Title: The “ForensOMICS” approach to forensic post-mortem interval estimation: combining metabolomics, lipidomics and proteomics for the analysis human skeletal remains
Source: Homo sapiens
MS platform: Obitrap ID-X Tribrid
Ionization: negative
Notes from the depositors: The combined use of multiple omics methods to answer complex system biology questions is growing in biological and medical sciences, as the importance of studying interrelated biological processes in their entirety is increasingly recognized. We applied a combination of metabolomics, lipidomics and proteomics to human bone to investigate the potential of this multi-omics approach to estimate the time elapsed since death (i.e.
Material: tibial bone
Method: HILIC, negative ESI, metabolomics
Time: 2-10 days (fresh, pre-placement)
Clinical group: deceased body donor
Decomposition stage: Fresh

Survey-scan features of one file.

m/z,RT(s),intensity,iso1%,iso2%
863.619,439,8.0e4,-,-
637.513,439,4.8e4,-,-
599.327,439,4.3e4,-,-
904.692,439,4.2e4,-,-
520.908,439,3.9e4,-,-
763.597,439,2.2e5,40,-
582.508,439,5.8e4,-,-
380.271,439,5.4e4,-,-
870.631,439,4.1e4,-,-
787.532,440,9.2e4,-,-
887.660,440,8.6e4,67,-
783.559,440,5.6e4,-,-
891.652,441,1.8e5,-,-
451.309,441,1.7e5,36,-
977.683,441,1.4e5,-,-
915.690,441,1.4e5,-,-
521.492,441,9.3e4,-,-
811.622,441,6.0e4,-,-
560.347,441,5.9e4,-,-
1165.914,441,5.8e4,-,-
595.511,441,5.3e4,-,-
869.627,441,4.3e4,-,-
362.939,441,4.0e4,-,-
994.684,441,3.9e4,-,-
517.298,441,3.9e4,-,-
851.658,441,1.5e5,61,-
814.594,441,1.2e5,-,-
1028.762,441,7.1e4,-,-
726.385,441,6.6e4,59,-
1167.916,441,5.5e4,-,-
932.689,441,4.7e4,-,-
1151.903,441,4.4e4,-,-
840.625,441,3.9e4,-,-
934.651,442,1.4e5,-,-
777.547,442,1.1e5,-,-
784.559,442,3.9e4,-,-
877.596,442,4.1e4,-,-
789.546,443,1.5e5,43,-
1055.698,443,9.0e4,73,76
976.502,443,6.2e4,-,-
960.676,443,6.0e4,-,-
815.599,443,5.6e4,-,-
830.522,443,4.7e4,-,-
949.588,443,3.9e4,-,-
914.531,443,1.6e5,45,-
768.529,443,1.2e5,-,-
1027.756,443,1.2e5,-,-
594.508,443,1.1e5,-,-
908.514,443,1.0e5,39,-
914.682,443,5.7e4,-,-
955.606,443,5.3e4,-,-
982.518,443,5.2e4,-,-
1024.771,444,1.2e5,-,-
958.709,444,8.1e4,-,-
519.389,444,8.1e4,-,-
807.559,444,5.2e4,80,-
809.574,445,1.6e5,-,-
755.529,445,6.9e4,59,-
1019.739,445,6.7e4,-,-
865.582,445,3.9e4,73,-
837.642,446,1.8e5,60,-
913.634,446,1.7e5,69,-
815.563,446,1.2e5,-,-
795.550,446,1.1e5,-,-
769.533,446,7.1e4,-,-
833.552,446,6.7e4,-,-
776.533,446,4.3e4,-,-
1059.726,446,3.9e4,-,-
765.569,446,2.1e5,42,-
1050.786,446,1.8e5,-,-
738.585,446,1.7e5,15,-
559.344,446,1.4e5,-,-
783.586,446,1.4e5,28,-
827.560,446,8.7e4,-,-
847.590,446,6.8e4,-,-
1182.937,447,6.4e4,-,-
1023.768,447,1.9e5,-,-
715.569,447,1.8e5,60,-
905.551,447,1.4e5,54,-
932.716,447,7.8e4,-,-
973.538,447,7.3e4,57,-
750.586,447,7.1e4,-,-
862.530,447,6.6e4,55,-
687.430,447,4.1e4,-,-
794.544,448,2.1e5,-,-
859.663,448,1.5e5,85,-
912.572,448,1.2e5,38,-
796.546,448,1.0e5,-,-
1002.516,448,8.8e4,-,-
979.555,448,7.0e4,-,-
856.536,448,6.9e4,51,-
959.673,448,5.0e4,-,-
1067.849,448,4.7e4,-,-
828.563,448,4.6e4,-,-
931.644,448,4.5e4,-,-
892.692,448,4.5e4,-,-
535.384,448,4.1e4,-,-
798.162,448,4.0e4,-,-
934.530,449,1.5e5,51,-
903.690,449,6.8e4,-,-
848.593,449,4.6e4,-,-
767.527,449,4.3e4,-,-
891.692,449,4.2e4,-,-
1011.763,449,1.7e5,54,-
530.368,449,1.4e5,-,-
958.724,449,1.0e5,-,-
1008.533,449,7.6e4,45,-
520.407,449,7.0e4,-,-
727.534,449,5.3e4,-,-
871.662,450,1.2e5,64,-
978.727,450,8.9e4,-,-
799.607,450,9.2e4,64,-
1004.746,451,1.0e5,-,-
749.516,451,4.5e4,-,-
1049.782,451,2.4e5,-,-
519.404,451,1.9e5,-,-
777.546,451,1.7e5,-,-
985.740,451,1.6e5,-,-
890.639,451,1.4e5,-,-
473.398,451,1.1e5,34,-
916.694,451,5.9e4,-,-
618.350,451,5.0e4,-,-
649.371,451,4.6e4,-,-
845.533,451,4.5e4,-,-
395.265,452,4.2e4,-,-
795.632,453,1.8e5,53,-
929.705,453,7.4e4,67,-
835.591,453,2.3e5,74,-
943.722,453,2.3e5,73,-
1153.905,453,7.1e4,88,67
837.501,453,6.1e4,-,-
824.627,453,4.6e4,-,-
889.636,454,1.9e5,-,-
1033.788,454,8.8e4,61,-
843.518,454,6.2e4,-,-
743.521,454,6.0e4,-,-
1039.817,454,5.2e4,87,-
895.610,454,5.0e4,-,-
697.408,454,4.6e4,-,-
880.615,454,4.2e4,-,-
822.651,454,2.1e5,-,-
995.767,454,1.8e5,56,-
1003.741,454,1.5e5,-,-
869.597,454,1.1e5,56,-
1067.849,454,9.5e4,-,-
1181.933,454,9.0e4,97,45
573.483,454,8.0e4,-,-
1024.731,454,7.1e4,-,-
958.711,454,6.7e4,-,-
866.536,454,6.4e4,-,-
1034.712,454,6.0e4,97,-
570.508,454,5.6e4,-,-
770.539,454,5.5e4,-,-
559.306,454,5.5e4,-,-
482.331,454,5.4e4,-,-
915.652,455,2.4e5,-,-
1116.257,455,8.7e4,-,-
1091.238,455,8.5e4,59,47
810.611,455,8.4e4,-,-
1089.239,455,7.6e4,60,-
841.576,455,7.6e4,-,-
939.536,455,6.5e4,-,-
1118.256,455,5.7e4,-,-
946.645,455,4.4e4,-,-
887.662,455,4.2e4,-,-
771.551,456,1.5e5,67,45
933.520,456,7.0e4,-,-
769.537,456,6.5e4,-,-
1063.720,456,3.9e4,-,-
871.549,456,1.8e5,-,-
819.596,456,1.2e5,54,-
1068.853,456,7.7e4,52,-
1061.743,456,5.2e4,-,-
865.532,457,1.3e5,-,-
928.672,457,1.0e5,-,-
793.540,457,7.2e4,-,-
1044.702,457,6.9e4,-,-
368.245,457,5.9e4,-,-
772.374,457,5.3e4,-,-
695.544,457,5.2e4,-,-
863.517,457,5.1e4,-,-
862.607,457,4.9e4,-,-
1065.834,457,4.7e4,-,-
1047.770,457,4.5e4,-,-
1048.731,457,4.4e4,-,-
1117.258,457,4.0e4,-,-
916.656,457,1.3e5,-,-
811.590,457,9.0e4,50,-
809.572,458,1.6e5,69,-
869.535,458,6.5e4,56,-
509.350,458,5.3e4,-,-
859.560,458,4.9e4,-,-
934.704,459,1.7e5,-,-
1093.864,459,1.4e5,51,30
966.560,459,1.1e5,-,-
965.552,459,7.8e4,-,-
959.535,459,7.3e4,91,-
1165.906,459,6.6e4,-,-
1018.683,459,6.1e4,-,-
907.687,459,5.4e4,-,-
